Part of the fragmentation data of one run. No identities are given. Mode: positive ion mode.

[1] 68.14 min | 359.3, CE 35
341.2 100
323.3 19
247.1 5
265.3 4
317.7 4

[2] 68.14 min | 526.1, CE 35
509.5 100
484.9 95
508.7 85
385.1 72
507.4 69
367.2 66
516.9 65
293.3 44
503.7 40
465.4 35
207.1 27
283.2 26
438.4 26
175.9 26
479.5 24
311.2 22
351.2 22
292.2 22
327.3 21
177.0 21
265.1 19
175.2 19

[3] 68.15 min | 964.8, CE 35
965.0 100
825.3 65
918.9 62
951.5 59
532.5 52
926.4 35
902.0 27
904.9 24
900.2 23
344.9 20
867.1 18
872.9 16
947.4 16
677.3 14

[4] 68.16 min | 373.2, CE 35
355.1 100
337.2 17
279.3 15
331.5 9
283.4 8
356.1 8
342.2 8
196.4 7
364.3 7
329.5 6
332.1 6
185.0 6
267.1 5
315.3 5
353.2 5
286.2 5
248.1 5
281.4 5
317.0 5
309.6 5
225.2 5
327.2 5

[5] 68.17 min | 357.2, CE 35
341.1 100
323.2 23
251.2 10
317.6 4
241.2 4

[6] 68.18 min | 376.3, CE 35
358.3 100
359.2 97
341.4 92
340.6 77
305.2 45
334.9 40
308.2 39
345.0 25
327.2 24
151.0 19
313.0 17
287.2 15
353.1 14
331.2 13
309.4 13
211.0 13
272.0 13
293.0 12
316.1 12
308.8 12
356.3 12
330.1 11

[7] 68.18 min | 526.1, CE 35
507.1 100
509.2 96
327.2 64
420.9 51
419.4 41
221.1 39
508.3 38
396.3 37
438.1 35
505.9 30
463.7 28
399.8 28
407.6 28
325.4 28
281.0 27
449.2 27
339.8 25
452.0 25
368.0 25
297.1 25
344.1 22
335.5 22

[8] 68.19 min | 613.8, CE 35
595.5 100
307.3 86
349.4 66
596.4 64
455.3 51
572.4 45
271.8 37
305.3 36
413.5 34
613.6 34
563.4 31
585.6 27
264.8 23
520.6 23
537.2 22
570.9 21
367.3 19
354.8 19
567.8 18
345.3 18
517.2 16
347.0 16

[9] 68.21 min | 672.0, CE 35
415.2 100
653.9 93
651.2 82
634.0 80
493.0 72
536.2 71
513.2 71
455.0 62
281.0 54
628.0 51
617.5 51
524.5 47
630.7 45
478.9 44
642.7 44
656.1 42
652.8 38
336.3 37
612.9 34
565.6 33
635.9 33
397.3 30

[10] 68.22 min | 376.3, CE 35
359.1 100
341.2 87
305.3 85
358.2 79
340.3 45
313.2 44
327.4 38
344.3 26
334.9 25
165.1 23
331.1 20
345.3 19
253.9 17
330.2 15
356.8 15
287.0 14
308.3 13
332.7 13
277.1 12
124.9 11
283.1 11
181.2 10

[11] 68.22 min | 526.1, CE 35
509.2 100
508.3 92
507.2 56
327.3 51
283.1 35
367.0 35
463.3 30
279.2 28
517.4 27
395.3 24
485.1 22
466.1 19
313.3 19
397.0 18
307.1 18
471.0 17
329.1 16
465.5 15
309.3 14
438.7 13
384.7 13
451.4 13

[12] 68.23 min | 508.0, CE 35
490.2 100
472.6 81
194.9 64
489.5 43
311.2 39
361.3 35
256.3 34
282.5 34
293.0 34
288.0 33
283.3 33
464.3 32
389.5 31
238.9 30
255.3 30
432.4 30
461.4 28
284.1 27
434.2 25
433.3 25
178.9 24
467.4 22

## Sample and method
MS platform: LTQ-FT (Thermo Fisher Scientific)
Sample: a blank or control run
Dataset: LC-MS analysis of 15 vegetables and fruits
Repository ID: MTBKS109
